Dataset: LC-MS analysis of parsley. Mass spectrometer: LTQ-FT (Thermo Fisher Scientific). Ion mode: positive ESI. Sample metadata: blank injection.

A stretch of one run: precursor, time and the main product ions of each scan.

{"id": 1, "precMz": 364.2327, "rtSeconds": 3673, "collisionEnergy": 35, "peak_mz": [112.897, 195.935, 287.193, 300.154, 314.757, 320.000, 322.198, 328.358, 346.145, 347.092], "rel_int": [0.069, 0.107, 0.100, 0.092, 0.093, 0.084, 0.113, 0.095, 1.000, 0.158]}

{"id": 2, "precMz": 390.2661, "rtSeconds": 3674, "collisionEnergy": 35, "peak_mz": [242.901, 301.166, 334.951, 341.250, 344.787, 355.319, 358.937, 362.820, 371.976, 373.104], "rel_int": [0.119, 0.169, 0.116, 1.000, 0.171, 0.183, 0.118, 0.160, 0.547, 0.823]}

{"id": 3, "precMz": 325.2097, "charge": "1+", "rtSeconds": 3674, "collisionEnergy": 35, "peak_mz": [212.088, 213.082, 265.074, 267.221, 268.215, 269.145, 279.106, 284.127, 289.098, 307.172], "rel_int": [0.019, 0.027, 0.025, 0.089, 0.625, 1.000, 0.026, 0.019, 0.015, 0.160]}

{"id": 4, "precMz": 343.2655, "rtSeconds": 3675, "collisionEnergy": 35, "peak_mz": [255.112, 269.084, 296.887, 307.269, 325.224, 326.142], "rel_int": [0.015, 0.018, 0.011, 0.041, 1.000, 0.013]}

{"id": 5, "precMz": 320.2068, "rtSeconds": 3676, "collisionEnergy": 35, "peak_mz": [99.046, 112.967, 169.086, 183.132, 257.272, 278.965, 284.198, 284.979, 302.002, 302.977], "rel_int": [0.098, 0.088, 0.093, 0.090, 0.141, 0.275, 0.108, 0.182, 0.571, 1.000]}

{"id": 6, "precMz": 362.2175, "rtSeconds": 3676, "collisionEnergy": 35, "peak_mz": [168.979, 282.024, 298.239, 303.186, 313.261, 326.193, 327.085, 331.195, 344.249, 344.962], "rel_int": [0.504, 0.260, 0.152, 0.199, 0.191, 0.229, 0.161, 0.408, 1.000, 0.629]}

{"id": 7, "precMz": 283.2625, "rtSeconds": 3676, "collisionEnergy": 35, "peak_mz": [95.014, 108.970, 121.016, 123.138, 135.024, 149.067, 177.200, 190.939, 247.192, 265.099], "rel_int": [0.173, 0.109, 0.104, 0.104, 0.068, 0.099, 0.068, 0.072, 0.430, 1.000]}

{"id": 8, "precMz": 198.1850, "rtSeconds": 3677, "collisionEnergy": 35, "peak_mz": [68.988, 80.996, 82.909, 92.982, 94.998, 96.980, 107.035, 110.984, 114.033, 120.954], "rel_int": [0.401, 0.469, 1.000, 0.473, 0.486, 0.919, 0.552, 0.293, 0.323, 0.454]}

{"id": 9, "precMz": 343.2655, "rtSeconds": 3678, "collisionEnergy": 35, "peak_mz": [255.210, 269.141, 307.190, 325.241, 326.107], "rel_int": [0.018, 0.012, 0.050, 1.000, 0.026]}

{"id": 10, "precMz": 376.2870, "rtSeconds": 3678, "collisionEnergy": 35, "peak_mz": [126.974, 233.987, 238.059, 313.270, 327.077, 333.031, 335.137, 341.120, 358.106, 359.083], "rel_int": [0.114, 0.118, 0.126, 0.227, 0.296, 0.161, 0.177, 0.256, 0.762, 1.000]}

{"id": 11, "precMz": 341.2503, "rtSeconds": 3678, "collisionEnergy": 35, "peak_mz": [108.977, 121.026, 135.099, 146.951, 149.134, 209.171, 230.910, 299.219, 305.177, 323.247], "rel_int": [0.033, 0.034, 0.035, 0.018, 0.019, 0.024, 0.019, 0.021, 0.045, 1.000]}

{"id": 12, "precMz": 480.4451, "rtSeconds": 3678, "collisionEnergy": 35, "peak_mz": [295.317, 368.195, 393.387, 400.143, 420.344, 444.317, 445.273, 448.287, 462.517, 463.211], "rel_int": [0.324, 0.232, 0.246, 0.456, 0.319, 0.401, 0.660, 0.704, 0.990, 1.000]}

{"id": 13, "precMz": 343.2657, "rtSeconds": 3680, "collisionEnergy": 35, "peak_mz": [269.272, 307.261, 325.205], "rel_int": [0.016, 0.035, 1.000]}

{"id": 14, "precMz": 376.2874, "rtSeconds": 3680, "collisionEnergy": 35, "peak_mz": [223.023, 290.689, 309.247, 313.296, 326.788, 330.232, 334.952, 341.092, 358.111, 358.899], "rel_int": [0.194, 0.223, 0.222, 0.200, 0.326, 0.171, 0.271, 0.746, 0.470, 1.000]}

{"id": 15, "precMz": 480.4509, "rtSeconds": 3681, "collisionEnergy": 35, "peak_mz": [406.334, 419.033, 422.281, 423.665, 436.216, 444.200, 450.980, 462.521, 463.342, 467.282], "rel_int": [0.287, 0.385, 0.432, 0.300, 0.390, 0.245, 0.274, 1.000, 0.673, 0.229]}

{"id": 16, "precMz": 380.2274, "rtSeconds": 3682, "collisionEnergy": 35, "peak_mz": [269.251, 291.215, 314.125, 320.041, 323.148, 331.115, 338.919, 345.036, 362.197, 363.306], "rel_int": [0.056, 0.101, 0.108, 0.151, 0.074, 0.085, 0.240, 0.069, 1.000, 0.134]}

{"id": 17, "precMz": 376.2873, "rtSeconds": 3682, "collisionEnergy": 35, "peak_mz": [153.052, 289.071, 298.959, 314.280, 317.042, 327.326, 330.346, 334.676, 358.081, 358.932], "rel_int": [0.067, 0.081, 0.135, 0.072, 0.084, 0.133, 0.125, 0.118, 0.488, 1.000]}

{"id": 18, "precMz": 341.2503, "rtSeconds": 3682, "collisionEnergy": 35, "peak_mz": [120.960, 135.063, 163.082, 209.083, 217.259, 247.307, 295.262, 299.249, 305.135, 323.214], "rel_int": [0.027, 0.024, 0.020, 0.037, 0.024, 0.049, 0.025, 0.022, 0.043, 1.000]}

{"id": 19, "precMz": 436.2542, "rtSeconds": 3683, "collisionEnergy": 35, "peak_mz": [153.133, 224.968, 376.121, 376.988, 390.861, 400.427, 401.115, 417.828, 418.728, 419.679], "rel_int": [0.113, 0.169, 0.116, 0.113, 0.241, 0.180, 0.511, 0.467, 1.000, 0.278]}

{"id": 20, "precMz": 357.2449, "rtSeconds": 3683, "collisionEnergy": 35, "peak_mz": [213.099, 245.173, 265.138, 269.288, 283.301, 299.278, 316.040, 321.176, 336.972, 339.289], "rel_int": [0.017, 0.049, 0.021, 0.022, 0.035, 0.028, 0.037, 0.087, 0.017, 1.000]}

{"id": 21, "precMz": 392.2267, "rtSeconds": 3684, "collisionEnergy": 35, "peak_mz": [148.998, 150.049, 167.062, 168.027, 209.048, 261.161, 279.050, 280.063, 357.082, 374.328], "rel_int": [1.000, 0.370, 0.233, 0.080, 0.062, 0.088, 0.199, 0.187, 0.070, 0.343]}

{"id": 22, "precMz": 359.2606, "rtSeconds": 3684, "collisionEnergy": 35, "peak_mz": [135.137, 148.037, 161.163, 226.830, 295.210, 323.147, 324.158, 341.248, 342.172, 356.829], "rel_int": [0.065, 0.047, 0.054, 0.047, 0.046, 0.193, 0.047, 1.000, 0.049, 0.045]}

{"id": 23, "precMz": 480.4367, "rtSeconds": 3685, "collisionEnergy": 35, "peak_mz": [177.209, 334.175, 391.476, 421.437, 423.144, 444.664, 445.375, 461.979, 462.707, 463.377], "rel_int": [0.546, 0.712, 0.626, 0.609, 0.662, 1.000, 0.433, 0.425, 0.905, 0.542]}

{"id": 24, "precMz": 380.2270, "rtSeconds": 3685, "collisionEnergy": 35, "peak_mz": [123.063, 254.208, 262.116, 292.189, 320.339, 334.346, 339.032, 345.192, 362.311, 363.115], "rel_int": [0.076, 0.077, 0.064, 0.136, 0.068, 0.125, 0.104, 0.114, 1.000, 0.373]}

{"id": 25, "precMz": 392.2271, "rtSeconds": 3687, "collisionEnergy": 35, "peak_mz": [148.975, 149.938, 167.082, 260.825, 265.208, 279.915, 342.757, 356.939, 374.049, 374.720], "rel_int": [1.000, 0.392, 0.246, 0.071, 0.090, 0.207, 0.070, 0.078, 0.162, 0.130]}

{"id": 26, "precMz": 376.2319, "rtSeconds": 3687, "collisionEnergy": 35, "peak_mz": [123.154, 170.856, 285.160, 309.127, 318.698, 331.327, 341.241, 348.333, 358.317, 359.140], "rel_int": [0.078, 0.095, 0.084, 0.098, 0.078, 0.184, 0.191, 0.104, 1.000, 0.392]}

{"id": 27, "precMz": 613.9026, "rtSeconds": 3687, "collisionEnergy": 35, "peak_mz": [237.220, 323.271, 339.153, 363.068, 512.306, 553.250, 554.581, 568.096, 572.966, 595.428], "rel_int": [0.679, 0.740, 0.918, 0.569, 0.517, 0.855, 0.469, 0.690, 0.522, 1.000]}

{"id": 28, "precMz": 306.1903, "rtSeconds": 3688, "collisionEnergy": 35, "peak_mz": [99.044, 113.019, 170.980, 208.240, 260.186, 265.061, 270.211, 271.063, 288.131, 289.025], "rel_int": [0.161, 0.596, 0.155, 0.134, 0.141, 0.437, 0.273, 0.259, 1.000, 0.628]}

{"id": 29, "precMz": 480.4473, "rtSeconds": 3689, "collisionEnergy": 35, "peak_mz": [243.246, 310.201, 393.338, 417.289, 420.472, 427.197, 434.080, 445.073, 462.168, 463.145], "rel_int": [0.289, 0.250, 0.415, 0.297, 0.478, 0.246, 0.295, 0.427, 1.000, 0.450]}

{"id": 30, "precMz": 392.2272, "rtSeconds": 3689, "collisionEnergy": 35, "peak_mz": [125.032, 149.019, 150.026, 166.957, 167.971, 278.889, 279.994, 334.312, 374.294, 375.095], "rel_int": [0.072, 1.000, 0.475, 0.202, 0.062, 0.206, 0.265, 0.064, 0.293, 0.175]}

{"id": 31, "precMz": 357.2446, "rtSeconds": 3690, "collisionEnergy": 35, "peak_mz": [120.928, 123.163, 181.227, 213.211, 263.063, 297.359, 315.733, 321.165, 337.364, 339.291], "rel_int": [0.017, 0.015, 0.019, 0.017, 0.017, 0.023, 0.052, 0.067, 0.012, 1.000]}

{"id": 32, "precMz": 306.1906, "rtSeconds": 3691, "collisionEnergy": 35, "peak_mz": [97.004, 101.079, 113.048, 171.169, 242.765, 264.946, 269.940, 270.878, 288.264, 289.059], "rel_int": [0.100, 0.098, 0.397, 0.094, 0.113, 0.236, 0.165, 0.167, 1.000, 0.701]}

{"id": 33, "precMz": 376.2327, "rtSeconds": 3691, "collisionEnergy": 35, "peak_mz": [123.071, 194.948, 249.856, 300.871, 313.320, 341.163, 345.000, 347.246, 349.107, 359.365], "rel_int": [0.277, 0.276, 0.249, 0.262, 0.252, 1.000, 0.559, 0.247, 0.411, 0.716]}

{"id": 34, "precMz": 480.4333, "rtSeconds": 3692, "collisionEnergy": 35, "peak_mz": [267.318, 279.227, 315.081, 376.228, 399.298, 414.468, 448.878, 453.430, 462.347, 463.193], "rel_int": [0.139, 0.161, 0.186, 0.171, 0.153, 0.179, 0.251, 0.261, 1.000, 0.680]}

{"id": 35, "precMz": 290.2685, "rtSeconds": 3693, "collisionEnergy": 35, "peak_mz": [118.016, 121.974, 210.165, 228.290, 242.189, 248.113, 272.276, 272.953], "rel_int": [0.038, 0.065, 0.013, 0.012, 1.000, 0.012, 0.213, 0.155]}

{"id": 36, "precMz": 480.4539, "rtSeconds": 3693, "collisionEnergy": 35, "peak_mz": [215.129, 224.987, 309.097, 323.236, 332.062, 422.419, 435.245, 444.855, 460.118, 462.366], "rel_int": [0.149, 0.110, 0.131, 0.135, 0.140, 0.186, 0.121, 0.206, 0.134, 1.000]}

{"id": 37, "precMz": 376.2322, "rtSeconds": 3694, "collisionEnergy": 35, "peak_mz": [141.151, 292.037, 309.122, 314.144, 323.293, 334.859, 340.330, 341.157, 358.139, 359.104], "rel_int": [0.155, 0.140, 0.119, 0.237, 0.121, 0.139, 0.308, 0.604, 0.757, 1.000]}

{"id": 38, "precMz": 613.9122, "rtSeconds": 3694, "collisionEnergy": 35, "peak_mz": [225.189, 267.107, 311.275, 363.094, 383.272, 425.677, 525.128, 528.109, 595.732, 596.587], "rel_int": [0.234, 0.354, 0.250, 0.311, 0.365, 0.532, 0.342, 0.244, 1.000, 0.215]}

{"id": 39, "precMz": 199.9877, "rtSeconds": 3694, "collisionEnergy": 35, "peak_mz": [69.045, 81.054, 82.925, 83.933, 94.095, 97.005, 120.987, 158.952, 182.092, 183.033], "rel_int": [0.021, 0.025, 0.033, 0.022, 0.025, 0.035, 0.025, 1.000, 0.047, 0.065]}

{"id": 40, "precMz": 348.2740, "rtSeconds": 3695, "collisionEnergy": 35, "peak_mz": [124.938, 154.978, 172.932, 195.166, 212.893, 295.070, 305.809, 313.093, 330.048, 331.143], "rel_int": [0.063, 0.177, 1.000, 0.164, 0.394, 0.406, 0.111, 0.360, 0.663, 0.587]}

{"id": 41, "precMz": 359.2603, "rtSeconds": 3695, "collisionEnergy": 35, "peak_mz": [123.096, 155.144, 211.212, 273.979, 296.205, 310.115, 313.156, 318.171, 323.298, 341.224], "rel_int": [0.042, 0.040, 0.033, 0.044, 0.051, 0.039, 0.072, 0.084, 0.170, 1.000]}

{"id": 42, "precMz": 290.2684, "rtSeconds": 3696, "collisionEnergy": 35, "peak_mz": [118.094, 122.032, 226.930, 228.209, 244.161, 245.002, 254.317, 254.983, 272.269, 273.057], "rel_int": [0.158, 0.696, 0.193, 0.136, 0.076, 0.081, 0.095, 0.080, 0.969, 1.000]}

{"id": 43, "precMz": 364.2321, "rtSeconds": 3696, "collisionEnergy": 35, "peak_mz": [123.028, 179.049, 261.050, 281.208, 301.263, 303.075, 320.155, 323.006, 346.238, 347.326], "rel_int": [0.092, 0.099, 0.168, 0.126, 0.088, 0.087, 0.142, 0.102, 1.000, 0.369]}

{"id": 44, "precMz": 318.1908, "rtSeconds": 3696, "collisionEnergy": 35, "peak_mz": [112.980, 123.090, 156.945, 182.835, 184.969, 261.789, 269.045, 282.719, 286.838, 301.183], "rel_int": [0.162, 0.177, 0.165, 0.161, 0.195, 0.166, 0.291, 1.000, 0.327, 0.939]}

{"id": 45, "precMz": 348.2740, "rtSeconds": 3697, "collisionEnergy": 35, "peak_mz": [155.102, 172.923, 213.021, 295.188, 304.096, 312.331, 313.001, 316.969, 330.324, 331.076], "rel_int": [0.294, 1.000, 0.508, 0.357, 0.089, 0.157, 0.587, 0.082, 0.350, 0.671]}

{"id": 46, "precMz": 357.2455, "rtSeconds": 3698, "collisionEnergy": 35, "peak_mz": [203.131, 245.127, 263.225, 283.228, 297.064, 299.158, 312.207, 316.023, 321.163, 339.282], "rel_int": [0.029, 0.042, 0.035, 0.069, 0.025, 0.027, 0.025, 0.041, 0.065, 1.000]}

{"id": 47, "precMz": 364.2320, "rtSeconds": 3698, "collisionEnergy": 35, "peak_mz": [112.948, 165.162, 250.231, 301.251, 305.121, 307.993, 315.307, 328.216, 346.195, 346.861], "rel_int": [0.111, 0.114, 0.153, 0.142, 0.139, 0.196, 0.112, 0.177, 1.000, 0.141]}

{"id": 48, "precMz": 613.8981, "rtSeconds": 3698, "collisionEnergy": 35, "peak_mz": [265.284, 267.883, 295.293, 302.702, 341.137, 350.991, 381.094, 576.961, 595.366, 596.261], "rel_int": [0.531, 0.386, 0.627, 0.773, 0.908, 0.484, 1.000, 0.465, 0.895, 0.563]}

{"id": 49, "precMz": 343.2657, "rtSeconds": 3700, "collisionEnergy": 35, "peak_mz": [123.037, 169.083, 255.170, 268.917, 307.359, 312.228, 324.652, 325.343, 326.382], "rel_int": [0.020, 0.013, 0.017, 0.018, 0.037, 0.013, 0.078, 1.000, 0.016]}

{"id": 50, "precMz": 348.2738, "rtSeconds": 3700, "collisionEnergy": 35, "peak_mz": [154.957, 172.964, 195.089, 212.849, 284.834, 288.283, 295.081, 312.973, 330.225, 331.115], "rel_int": [0.386, 0.947, 0.207, 0.589, 0.105, 0.086, 0.630, 1.000, 0.519, 0.528]}

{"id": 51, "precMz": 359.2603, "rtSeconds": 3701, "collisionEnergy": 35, "peak_mz": [226.147, 255.170, 305.019, 313.231, 318.106, 323.226, 324.064, 336.890, 339.201, 341.177], "rel_int": [0.031, 0.028, 0.029, 0.040, 0.065, 0.206, 0.043, 0.030, 0.062, 1.000]}

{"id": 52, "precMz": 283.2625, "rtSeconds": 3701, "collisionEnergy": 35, "peak_mz": [95.058, 108.967, 135.141, 148.913, 151.186, 163.124, 213.118, 224.864, 265.198, 267.099], "rel_int": [0.211, 0.153, 0.253, 0.102, 0.117, 0.090, 0.101, 0.093, 1.000, 0.116]}

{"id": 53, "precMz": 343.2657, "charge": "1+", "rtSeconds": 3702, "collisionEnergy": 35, "peak_mz": [123.057, 247.283, 255.214, 297.118, 302.012, 307.273, 325.218, 326.110], "rel_int": [0.012, 0.014, 0.015, 0.013, 0.014, 0.058, 1.000, 0.028]}

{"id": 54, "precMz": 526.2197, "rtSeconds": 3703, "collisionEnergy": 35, "peak_mz": [366.998, 379.912, 415.428, 451.349, 467.253, 468.546, 480.076, 490.190, 504.455, 508.241], "rel_int": [0.223, 0.125, 0.170, 0.111, 0.119, 0.248, 0.283, 0.288, 0.342, 1.000]}

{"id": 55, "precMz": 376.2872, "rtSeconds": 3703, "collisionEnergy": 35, "peak_mz": [156.869, 327.406, 330.118, 331.013, 332.111, 334.911, 341.336, 345.042, 358.177, 358.975], "rel_int": [0.148, 0.223, 0.123, 0.163, 0.144, 0.112, 0.179, 0.111, 0.481, 1.000]}

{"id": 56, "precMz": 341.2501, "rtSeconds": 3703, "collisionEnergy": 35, "peak_mz": [109.029, 121.022, 123.084, 135.009, 247.283, 253.156, 267.111, 295.012, 305.214, 323.221], "rel_int": [0.027, 0.031, 0.027, 0.046, 0.069, 0.037, 0.030, 0.025, 0.055, 1.000]}

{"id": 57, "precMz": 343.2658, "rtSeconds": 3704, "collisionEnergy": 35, "peak_mz": [123.059, 247.204, 255.227, 301.339, 307.249, 325.225, 326.270], "rel_int": [0.012, 0.022, 0.024, 0.012, 0.042, 1.000, 0.025]}

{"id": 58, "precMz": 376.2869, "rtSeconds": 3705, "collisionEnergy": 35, "peak_mz": [169.091, 220.967, 225.174, 246.221, 295.203, 326.328, 334.910, 340.769, 358.098, 358.900], "rel_int": [0.139, 0.127, 0.121, 0.138, 0.132, 0.117, 0.099, 0.410, 1.000, 0.665]}

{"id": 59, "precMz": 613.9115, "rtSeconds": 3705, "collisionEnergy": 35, "peak_mz": [209.175, 223.103, 309.295, 325.145, 471.043, 525.318, 555.634, 574.827, 595.512, 596.468], "rel_int": [0.583, 0.532, 0.406, 0.354, 0.338, 0.476, 0.549, 0.323, 1.000, 0.799]}

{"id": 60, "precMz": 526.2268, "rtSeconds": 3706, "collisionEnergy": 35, "peak_mz": [296.138, 351.244, 408.209, 413.244, 454.301, 477.767, 485.296, 497.454, 508.290, 509.013], "rel_int": [0.453, 0.436, 0.503, 0.586, 0.831, 0.606, 0.416, 0.702, 1.000, 0.399]}

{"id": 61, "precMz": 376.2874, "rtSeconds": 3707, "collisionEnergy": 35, "peak_mz": [299.125, 309.966, 312.981, 326.879, 334.951, 341.079, 346.119, 357.900, 358.706, 359.375], "rel_int": [0.225, 0.090, 0.148, 0.423, 0.149, 0.643, 0.116, 0.297, 1.000, 0.177]}

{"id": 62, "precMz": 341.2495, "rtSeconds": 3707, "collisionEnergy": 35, "peak_mz": [120.914, 149.077, 163.023, 209.032, 247.278, 281.212, 299.165, 305.255, 323.196, 325.128], "rel_int": [0.026, 0.023, 0.024, 0.025, 0.032, 0.022, 0.028, 0.053, 1.000, 0.024]}

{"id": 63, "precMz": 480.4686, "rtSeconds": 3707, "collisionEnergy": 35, "peak_mz": [151.066, 152.895, 169.028, 307.225, 345.249, 392.223, 393.055, 408.020, 462.442, 463.237], "rel_int": [0.130, 0.272, 0.181, 0.269, 0.125, 0.120, 0.128, 0.123, 1.000, 0.250]}

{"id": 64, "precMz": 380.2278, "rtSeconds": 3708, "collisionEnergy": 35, "peak_mz": [281.167, 290.165, 293.244, 334.217, 335.356, 336.863, 339.148, 344.253, 352.390, 362.290], "rel_int": [0.087, 0.095, 0.167, 0.259, 0.214, 0.087, 0.133, 0.132, 0.108, 1.000]}

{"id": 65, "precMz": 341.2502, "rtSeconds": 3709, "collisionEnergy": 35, "peak_mz": [135.021, 149.132, 160.961, 209.140, 217.111, 231.099, 281.167, 294.909, 305.205, 323.203], "rel_int": [0.026, 0.024, 0.024, 0.020, 0.020, 0.026, 0.022, 0.028, 0.046, 1.000]}

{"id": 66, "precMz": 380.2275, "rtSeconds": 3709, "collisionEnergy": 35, "peak_mz": [271.074, 277.330, 292.053, 335.166, 339.116, 343.905, 348.411, 352.060, 362.233, 363.039], "rel_int": [0.102, 0.142, 0.158, 0.146, 0.252, 0.181, 0.100, 0.179, 1.000, 0.321]}

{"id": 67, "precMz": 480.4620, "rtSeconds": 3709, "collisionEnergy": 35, "peak_mz": [140.852, 288.830, 336.155, 393.273, 420.808, 423.487, 434.108, 452.912, 462.246, 463.192], "rel_int": [0.166, 0.147, 0.180, 0.165, 0.294, 0.564, 0.185, 0.210, 1.000, 0.184]}

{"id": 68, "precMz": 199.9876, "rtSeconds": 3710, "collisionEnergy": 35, "peak_mz": [81.947, 82.934, 83.957, 95.909, 96.986, 122.047, 158.874, 181.048, 182.111, 183.112], "rel_int": [0.026, 0.029, 0.022, 0.020, 0.017, 0.018, 1.000, 0.020, 0.039, 0.032]}

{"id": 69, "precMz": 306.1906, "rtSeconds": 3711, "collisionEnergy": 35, "peak_mz": [112.910, 152.074, 250.211, 259.906, 264.973, 269.901, 270.715, 271.338, 288.080, 288.901], "rel_int": [0.574, 0.133, 0.463, 0.113, 0.229, 0.210, 0.227, 0.263, 1.000, 0.951]}

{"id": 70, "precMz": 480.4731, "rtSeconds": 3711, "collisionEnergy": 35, "peak_mz": [309.028, 317.976, 407.346, 416.841, 421.327, 423.365, 448.784, 462.369, 463.332, 471.827], "rel_int": [0.298, 0.251, 0.250, 0.446, 0.264, 0.251, 0.693, 1.000, 0.923, 0.471]}

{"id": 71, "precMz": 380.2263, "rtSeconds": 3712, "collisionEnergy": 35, "peak_mz": [193.211, 267.038, 292.276, 303.181, 308.188, 312.284, 322.978, 344.790, 362.123, 363.276], "rel_int": [0.175, 0.248, 0.196, 0.223, 0.173, 0.189, 0.369, 0.388, 1.000, 0.380]}

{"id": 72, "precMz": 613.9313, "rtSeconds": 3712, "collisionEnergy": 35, "peak_mz": [291.231, 309.287, 455.406, 471.453, 481.331, 548.593, 555.417, 567.676, 583.606, 595.292], "rel_int": [0.327, 0.333, 0.547, 0.431, 0.661, 0.520, 0.633, 0.367, 0.396, 1.000]}

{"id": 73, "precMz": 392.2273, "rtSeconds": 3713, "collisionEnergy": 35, "peak_mz": [149.063, 150.096, 167.144, 185.063, 261.705, 279.315, 280.182, 343.173, 356.297, 374.216], "rel_int": [1.000, 0.518, 0.243, 0.072, 0.074, 0.367, 0.192, 0.097, 0.124, 0.361]}

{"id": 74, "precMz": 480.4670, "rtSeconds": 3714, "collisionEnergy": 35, "peak_mz": [137.110, 309.223, 322.395, 351.095, 362.752, 368.247, 418.970, 434.361, 462.327, 463.236], "rel_int": [0.313, 0.542, 0.442, 0.479, 0.321, 0.450, 0.737, 0.411, 1.000, 0.454]}

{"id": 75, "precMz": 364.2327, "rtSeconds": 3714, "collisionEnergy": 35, "peak_mz": [215.101, 290.342, 310.065, 318.179, 321.144, 328.970, 336.244, 346.217, 347.190, 355.096], "rel_int": [0.170, 0.176, 0.113, 0.096, 0.103, 0.227, 0.113, 1.000, 0.299, 0.100]}

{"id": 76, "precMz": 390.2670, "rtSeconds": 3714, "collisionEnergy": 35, "peak_mz": [216.147, 227.156, 240.979, 331.137, 332.849, 341.273, 355.222, 358.967, 372.157, 373.128], "rel_int": [0.082, 0.119, 0.131, 0.173, 0.077, 1.000, 0.082, 0.131, 0.392, 0.504]}

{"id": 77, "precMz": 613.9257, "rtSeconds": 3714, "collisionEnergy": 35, "peak_mz": [293.326, 323.112, 385.241, 408.428, 414.396, 484.984, 539.437, 595.398, 596.098, 604.616], "rel_int": [0.175, 0.212, 0.188, 0.179, 0.213, 0.230, 0.259, 1.000, 0.213, 0.333]}

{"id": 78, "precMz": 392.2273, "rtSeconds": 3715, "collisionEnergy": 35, "peak_mz": [148.924, 149.897, 167.016, 277.283, 278.815, 279.825, 343.102, 372.861, 374.221, 375.160], "rel_int": [1.000, 0.326, 0.193, 0.058, 0.129, 0.211, 0.058, 0.063, 0.253, 0.211]}

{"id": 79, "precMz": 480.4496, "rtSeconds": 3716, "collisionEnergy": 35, "peak_mz": [291.313, 295.915, 302.076, 362.669, 422.218, 434.097, 444.879, 462.283, 463.410, 471.089], "rel_int": [0.184, 0.183, 0.164, 0.214, 0.352, 0.178, 0.338, 1.000, 0.278, 0.273]}

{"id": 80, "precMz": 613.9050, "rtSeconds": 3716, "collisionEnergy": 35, "peak_mz": [319.129, 325.136, 327.358, 344.312, 525.176, 546.634, 550.865, 554.309, 567.426, 583.290], "rel_int": [0.470, 0.566, 0.833, 0.438, 0.428, 1.000, 0.764, 0.542, 0.407, 0.491]}

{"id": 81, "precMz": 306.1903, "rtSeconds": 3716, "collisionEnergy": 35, "peak_mz": [113.145, 242.820, 250.153, 257.150, 264.967, 270.284, 273.772, 275.115, 288.143, 288.988], "rel_int": [0.294, 0.172, 0.324, 0.132, 0.409, 0.236, 0.147, 0.164, 1.000, 0.672]}

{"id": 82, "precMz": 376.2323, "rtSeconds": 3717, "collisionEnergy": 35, "peak_mz": [177.116, 231.282, 299.031, 312.932, 327.150, 335.247, 341.261, 344.962, 358.225, 359.068], "rel_int": [0.387, 0.314, 0.321, 0.390, 0.392, 0.371, 0.444, 0.210, 1.000, 0.834]}

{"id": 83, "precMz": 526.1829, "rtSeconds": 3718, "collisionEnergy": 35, "peak_mz": [281.347, 319.375, 353.356, 367.253, 407.239, 466.348, 471.012, 483.539, 507.961, 509.002], "rel_int": [0.265, 0.223, 0.295, 0.326, 0.228, 0.239, 0.275, 0.274, 1.000, 0.399]}

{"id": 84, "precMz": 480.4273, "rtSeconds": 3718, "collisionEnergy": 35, "peak_mz": [344.964, 402.937, 423.210, 434.165, 439.396, 444.435, 445.176, 461.153, 462.368, 463.218], "rel_int": [0.347, 0.305, 0.611, 0.591, 0.454, 0.471, 0.495, 0.525, 1.000, 0.881]}

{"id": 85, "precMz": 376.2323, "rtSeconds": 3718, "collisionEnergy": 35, "peak_mz": [176.860, 229.878, 313.042, 316.070, 327.246, 331.057, 332.694, 341.106, 358.421, 359.150], "rel_int": [0.251, 0.145, 0.142, 0.124, 0.141, 0.127, 0.140, 0.428, 0.725, 1.000]}

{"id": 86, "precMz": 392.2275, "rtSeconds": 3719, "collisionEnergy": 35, "peak_mz": [137.028, 148.947, 149.910, 167.022, 278.872, 279.977, 341.422, 356.973, 374.105, 375.082], "rel_int": [0.072, 1.000, 0.358, 0.239, 0.364, 0.341, 0.049, 0.088, 0.414, 0.138]}

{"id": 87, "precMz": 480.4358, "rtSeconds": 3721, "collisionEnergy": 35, "peak_mz": [350.236, 364.164, 369.209, 393.267, 397.338, 409.432, 437.135, 445.086, 462.278, 463.212], "rel_int": [0.187, 0.211, 0.211, 0.231, 0.244, 0.324, 0.292, 0.517, 1.000, 0.416]}

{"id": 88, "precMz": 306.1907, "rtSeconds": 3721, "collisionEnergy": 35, "peak_mz": [112.985, 141.132, 230.043, 250.086, 257.135, 265.048, 271.125, 287.271, 288.176, 289.054], "rel_int": [0.664, 0.132, 0.202, 0.503, 0.194, 0.639, 0.262, 0.175, 0.721, 1.000]}

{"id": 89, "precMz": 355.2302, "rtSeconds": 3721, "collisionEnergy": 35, "peak_mz": [166.938, 209.071, 225.029, 261.134, 267.021, 285.336, 313.883, 324.284, 337.202, 338.152], "rel_int": [0.027, 0.033, 0.039, 0.041, 0.098, 0.023, 0.240, 0.034, 1.000, 0.029]}

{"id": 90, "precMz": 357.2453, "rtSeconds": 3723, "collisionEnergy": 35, "peak_mz": [123.039, 245.153, 255.214, 263.178, 293.246, 312.300, 315.188, 315.915, 321.348, 339.168], "rel_int": [0.019, 0.029, 0.018, 0.020, 0.031, 0.027, 0.032, 0.039, 0.101, 1.000]}

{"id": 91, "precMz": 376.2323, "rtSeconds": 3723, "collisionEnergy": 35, "peak_mz": [141.086, 313.091, 331.286, 333.134, 334.801, 340.272, 341.060, 344.956, 358.284, 359.080], "rel_int": [0.165, 0.213, 0.213, 0.160, 0.316, 0.190, 0.296, 0.163, 0.744, 1.000]}

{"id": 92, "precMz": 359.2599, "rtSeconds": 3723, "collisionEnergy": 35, "peak_mz": [227.155, 263.237, 271.171, 299.156, 310.055, 312.964, 317.674, 323.247, 341.245, 350.748], "rel_int": [0.066, 0.069, 0.081, 0.065, 0.036, 0.066, 0.040, 0.203, 1.000, 0.055]}

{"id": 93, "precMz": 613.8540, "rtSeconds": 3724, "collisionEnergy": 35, "peak_mz": [472.425, 474.491, 477.463, 481.167, 525.382, 539.464, 567.449, 577.437, 595.365, 595.986], "rel_int": [0.234, 0.150, 0.154, 0.200, 0.208, 0.297, 0.227, 0.162, 1.000, 0.146]}

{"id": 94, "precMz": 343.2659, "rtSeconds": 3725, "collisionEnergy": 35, "peak_mz": [123.082, 247.222, 255.069, 297.257, 307.298, 325.228, 326.012], "rel_int": [0.012, 0.011, 0.016, 0.014, 0.049, 1.000, 0.013]}

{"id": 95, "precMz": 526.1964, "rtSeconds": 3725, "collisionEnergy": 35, "peak_mz": [319.172, 325.087, 413.123, 438.472, 463.390, 466.140, 473.760, 488.289, 508.180, 509.437], "rel_int": [0.371, 0.434, 0.431, 0.452, 0.413, 0.413, 0.523, 0.568, 1.000, 0.791]}

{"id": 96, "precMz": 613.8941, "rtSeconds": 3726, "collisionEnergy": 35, "peak_mz": [353.436, 370.410, 425.451, 431.051, 441.441, 553.604, 577.221, 584.266, 595.518, 596.412], "rel_int": [0.520, 0.353, 0.744, 0.438, 0.657, 0.630, 0.359, 0.546, 1.000, 0.535]}

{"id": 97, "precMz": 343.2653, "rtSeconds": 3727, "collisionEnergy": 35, "peak_mz": [247.257, 255.246, 297.135, 301.987, 307.251, 325.214, 326.218], "rel_int": [0.012, 0.016, 0.016, 0.011, 0.029, 1.000, 0.016]}

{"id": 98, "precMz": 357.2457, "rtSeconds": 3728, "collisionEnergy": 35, "peak_mz": [245.252, 263.078, 282.973, 293.050, 310.937, 312.060, 316.016, 321.153, 325.098, 339.227], "rel_int": [0.033, 0.018, 0.019, 0.019, 0.034, 0.021, 0.018, 0.058, 0.020, 1.000]}

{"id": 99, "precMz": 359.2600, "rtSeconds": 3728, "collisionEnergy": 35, "peak_mz": [251.258, 271.136, 299.155, 301.162, 313.187, 314.114, 318.005, 323.318, 341.146, 342.118], "rel_int": [0.040, 0.030, 0.073, 0.053, 0.037, 0.026, 0.036, 0.122, 1.000, 0.041]}

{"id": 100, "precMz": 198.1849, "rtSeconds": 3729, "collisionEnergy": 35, "peak_mz": [68.959, 80.943, 82.952, 92.944, 94.989, 96.957, 107.014, 110.993, 113.960, 121.057], "rel_int": [0.380, 0.491, 0.855, 0.326, 0.433, 1.000, 0.486, 0.321, 0.279, 0.492]}
